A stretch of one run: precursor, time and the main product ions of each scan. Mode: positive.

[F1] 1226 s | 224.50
105.0700 -- 19, 129.0705 -- 18, 145.1005 -- 22, 149.0231 -- 95, 159.0658 -- 31, 163.1425 -- 21, 167.1030 -- 18, 177.0527 -- 20, 203.1428 -- 18, 205.1584 -- 100, 207.1638 -- 31, 217.1070 -- 28, 219.2100 -- 21, 220.1814 -- 32

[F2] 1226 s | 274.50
57.0712 -- 6, 69.0707 -- 4, 81.0708 -- 5, 95.0872 -- 5, 121.1027 -- 5, 135.1181 -- 8, 149.0253 -- 100, 150.0287 -- 12, 205.0882 -- 6, 219.2134 -- 14, 237.2237 -- 14, 256.3029 -- 6, 269.2507 -- 15, 270.2762 -- 9

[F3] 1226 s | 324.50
129.0187 -- 39, 135.1180 -- 19, 139.0042 -- 20, 147.0816 -- 20, 157.0143 -- 20, 185.0809 -- 35, 219.2129 -- 28, 237.2233 -- 32, 269.2515 -- 100, 270.2535 -- 24, 281.2496 -- 24, 304.3011 -- 28, 309.2439 -- 43, 319.3006 -- 56

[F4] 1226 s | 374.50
129.0185 -- 74, 133.0877 -- 29, 149.0242 -- 65, 185.0822 -- 100, 195.1239 -- 49, 259.1570 -- 53, 331.2594 -- 23, 333.2790 -- 30, 343.2661 -- 25, 357.2787 -- 46, 360.3674 -- 23, 363.3167 -- 45, 368.3141 -- 21, 369.1698 -- 22

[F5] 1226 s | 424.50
129.0179 -- 59, 139.0024 -- 43, 157.0134 -- 43, 185.0810 -- 100, 186.0853 -- 38, 213.0775 -- 23, 217.0354 -- 28, 259.1549 -- 42, 269.1406 -- 10, 273.0980 -- 25, 329.1612 -- 32, 330.1655 -- 14, 361.2248 -- 22, 403.2342 -- 23

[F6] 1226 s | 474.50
105.0696 -- 100, 401.3364 -- 26, 411.3250 -- 36, 413.3398 -- 30, 429.3367 -- 75, 431.3532 -- 43, 433.3448 -- 25, 447.3469 -- 76, 448.3526 -- 25, 449.3632 -- 33, 463.3415 -- 29, 465.3581 -- 60, 466.3560 -- 30, 467.3724 -- 43

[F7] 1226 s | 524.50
105.0699 -- 45, 249.1140 -- 38, 281.0525 -- 16, 369.1703 -- 31, 473.3659 -- 14, 489.2277 -- 100, 490.2324 -- 55, 491.2364 -- 13, 503.3165 -- 40, 504.3217 -- 19, 505.3303 -- 21, 507.3649 -- 32, 508.3733 -- 18, 521.3302 -- 14

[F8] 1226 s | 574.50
279.2348 -- 49, 281.2515 -- 21, 539.4260 -- 21, 550.6305 -- 22, 551.3820 -- 22, 553.4177 -- 24, 556.4459 -- 46, 557.3693 -- 19, 557.4512 -- 35, 559.4756 -- 100, 560.4777 -- 39, 561.4897 -- 48, 562.4918 -- 19, 571.3423 -- 21

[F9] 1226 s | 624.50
281.2464 -- 40, 355.0703 -- 39, 600.4653 -- 69, 601.4664 -- 56, 605.4083 -- 38, 609.4532 -- 42, 610.1859 -- 72, 611.1878 -- 41, 612.1815 -- 47, 615.4347 -- 53, 617.4540 -- 59, 619.4875 -- 85, 620.4792 -- 41, 621.4000 -- 100

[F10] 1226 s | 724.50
184.0743 -- 100, 441.1887 -- 15, 628.4987 -- 31, 702.5424 -- 17, 703.5725 -- 34, 705.5799 -- 16, 706.5331 -- 15, 707.5422 -- 16, 709.4419 -- 26, 711.4692 -- 40, 713.4573 -- 27, 714.5287 -- 53, 716.5579 -- 19, 722.5358 -- 54

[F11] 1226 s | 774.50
184.0735 -- 41, 185.0772 -- 6, 737.4434 -- 5, 756.5496 -- 7, 757.5601 -- 5, 758.5682 -- 100, 759.5716 -- 56, 760.5803 -- 47, 761.5895 -- 18, 762.5901 -- 6

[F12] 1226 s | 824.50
184.0755 -- 24, 425.2167 -- 35, 441.1913 -- 100, 442.1952 -- 30, 443.1923 -- 15, 806.5744 -- 28, 807.5755 -- 18, 808.5833 -- 31, 809.5876 -- 20, 810.6000 -- 23, 811.6105 -- 18, 812.6198 -- 16, 820.5288 -- 28, 821.5342 -- 15

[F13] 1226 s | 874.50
425.2155 -- 57, 441.1857 -- 77, 487.3373 -- 84, 488.3516 -- 61, 527.1808 -- 63, 796.5172 -- 81, 851.5740 -- 69, 853.4935 -- 57, 855.4282 -- 62, 855.5531 -- 100, 856.5620 -- 87, 859.5630 -- 72, 863.5341 -- 72, 870.5163 -- 56

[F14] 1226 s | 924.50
441.1886 -- 8, 489.2313 -- 13, 490.2325 -- 6, 506.2529 -- 7, 507.3675 -- 6, 511.2183 -- 6, 527.1851 -- 100, 528.1870 -- 37, 529.1852 -- 12, 627.5292 -- 16, 901.5757 -- 7, 905.5336 -- 10, 906.6682 -- 7, 921.5091 -- 8

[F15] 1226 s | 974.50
489.2238 -- 100, 490.2352 -- 35, 506.2509 -- 54, 507.2570 -- 25, 952.5713 -- 22, 955.5418 -- 37, 959.4872 -- 21, 964.5643 -- 37, 965.4636 -- 23, 965.5355 -- 34, 968.6815 -- 25, 970.4471 -- 31, 971.6664 -- 24, 972.6614 -- 23

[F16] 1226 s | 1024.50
526.3421 -- 9, 527.1839 -- 100, 528.1866 -- 47, 529.1916 -- 17, 617.4714 -- 9, 619.4871 -- 8, 796.5225 -- 8, 1011.5702 -- 17, 1015.4020 -- 14, 1015.6711 -- 10, 1016.4474 -- 10, 1017.6447 -- 8, 1017.7363 -- 9, 1018.6074 -- 8

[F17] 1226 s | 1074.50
796.5206 -- 77, 820.5377 -- 75, 1052.6952 -- 70, 1052.7725 -- 62, 1054.5861 -- 64, 1055.5417 -- 47, 1057.8677 -- 100, 1062.5897 -- 47, 1063.0741 -- 53, 1063.6322 -- 53, 1064.3646 -- 47, 1069.5397 -- 65, 1071.5178 -- 47, 1071.6056 -- 59

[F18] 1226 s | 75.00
51.0239 -- 4, 53.0025 -- 17, 53.0381 -- 4, 55.0543 -- 4, 56.0511 -- 3, 59.0490 -- 100, 60.0508 -- 6, 60.0795 -- 3, 61.0292 -- 7, 65.0377 -- 4, 68.0489 -- 3, 68.9970 -- 6, 69.0453 -- 11, 70.0624 -- 6

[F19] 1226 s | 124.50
58.0657 -- 34, 59.0495 -- 89, 59.0722 -- 23, 65.0380 -- 46, 73.0650 -- 24, 89.0585 -- 15, 91.0544 -- 15, 107.0730 -- 17, 108.0777 -- 21, 109.0122 -- 15, 118.0860 -- 100, 121.0281 -- 39, 121.0869 -- 17, 122.0976 -- 17

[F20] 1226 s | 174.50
102.0918 -- 12, 105.0703 -- 10, 135.0446 -- 27, 135.1102 -- 13, 147.0989 -- 16, 149.0247 -- 56, 154.0934 -- 11, 158.0968 -- 19, 158.1540 -- 100, 159.1590 -- 15, 162.1125 -- 16, 163.0445 -- 14, 169.0817 -- 11, 171.1023 -- 13

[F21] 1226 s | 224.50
79.0543 -- 16, 93.0685 -- 19, 119.0862 -- 24, 121.0995 -- 17, 129.0707 -- 20, 133.1014 -- 25, 145.1022 -- 19, 149.0240 -- 100, 159.0649 -- 25, 177.0593 -- 16, 205.1603 -- 68, 207.1703 -- 22, 220.1818 -- 34, 221.1844 -- 16

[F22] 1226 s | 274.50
57.0709 -- 5, 69.0706 -- 4, 81.0710 -- 5, 121.1021 -- 6, 135.1180 -- 8, 149.0240 -- 100, 149.1341 -- 5, 150.0267 -- 10, 205.0851 -- 7, 219.2104 -- 14, 237.2217 -- 13, 256.3004 -- 9, 269.2477 -- 13, 270.2724 -- 9

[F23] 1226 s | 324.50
121.0998 -- 22, 129.0155 -- 33, 139.0013 -- 22, 147.0787 -- 20, 185.0794 -- 26, 219.2091 -- 37, 237.2193 -- 49, 269.2456 -- 100, 270.2504 -- 20, 281.2449 -- 20, 301.2863 -- 29, 304.2991 -- 28, 309.2426 -- 28, 319.2951 -- 57

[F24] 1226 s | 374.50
129.0166 -- 89, 133.0865 -- 34, 149.0216 -- 83, 185.0802 -- 100, 195.1210 -- 62, 259.1541 -- 60, 323.2856 -- 37, 333.2793 -- 33, 336.3236 -- 33, 337.2482 -- 30, 341.0914 -- 27, 357.2713 -- 46, 360.3643 -- 27, 363.3071 -- 50

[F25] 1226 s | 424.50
129.0174 -- 65, 139.0026 -- 47, 157.0131 -- 52, 185.0802 -- 100, 186.0836 -- 68, 213.0761 -- 27, 217.0347 -- 33, 259.1533 -- 48, 260.1572 -- 16, 273.0960 -- 28, 329.1585 -- 35, 330.1634 -- 15, 361.2211 -- 27, 403.2310 -- 22

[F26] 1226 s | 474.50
105.0709 -- 100, 405.3335 -- 30, 411.3267 -- 42, 413.3421 -- 31, 429.3371 -- 82, 431.3509 -- 42, 447.3476 -- 88, 448.3535 -- 28, 449.3587 -- 42, 463.3413 -- 36, 465.3572 -- 89, 466.3618 -- 34, 467.3712 -- 37, 468.3799 -- 32

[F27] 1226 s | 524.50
105.0704 -- 53, 249.1129 -- 41, 281.0528 -- 17, 369.1711 -- 35, 489.2282 -- 100, 490.2317 -- 71, 501.3911 -- 20, 503.3171 -- 48, 504.3197 -- 20, 505.3319 -- 30, 507.3650 -- 36, 508.3742 -- 15, 510.3947 -- 18, 521.3268 -- 17

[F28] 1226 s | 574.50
279.2330 -- 62, 281.2486 -- 21, 521.4189 -- 22, 539.4126 -- 28, 545.4896 -- 32, 551.3785 -- 28, 556.4454 -- 69, 557.3675 -- 34, 557.4495 -- 44, 559.4703 -- 100, 560.4738 -- 49, 561.4888 -- 88, 562.4896 -- 23, 563.3685 -- 30

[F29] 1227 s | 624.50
355.0666 -- 40, 600.4654 -- 66, 601.4654 -- 49, 609.4484 -- 45, 610.1819 -- 50, 611.1799 -- 36, 615.4315 -- 66, 616.4403 -- 36, 617.4521 -- 50, 618.4493 -- 33, 619.4838 -- 100, 620.4818 -- 57, 621.3981 -- 82, 622.3967 -- 38

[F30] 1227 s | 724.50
184.0732 -- 100, 628.4896 -- 29, 702.5425 -- 18, 703.5649 -- 24, 704.5595 -- 17, 709.4475 -- 33, 711.4819 -- 51, 712.4771 -- 36, 713.4429 -- 28, 714.5236 -- 63, 715.5266 -- 30, 716.5441 -- 28, 717.5657 -- 17, 722.5250 -- 52

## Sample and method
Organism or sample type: Homo sapiens
Instrument: TripleTOF 5600+
Method: SWATH positive mode
Material: serum
Clinical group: NASH without carcinoma
Study: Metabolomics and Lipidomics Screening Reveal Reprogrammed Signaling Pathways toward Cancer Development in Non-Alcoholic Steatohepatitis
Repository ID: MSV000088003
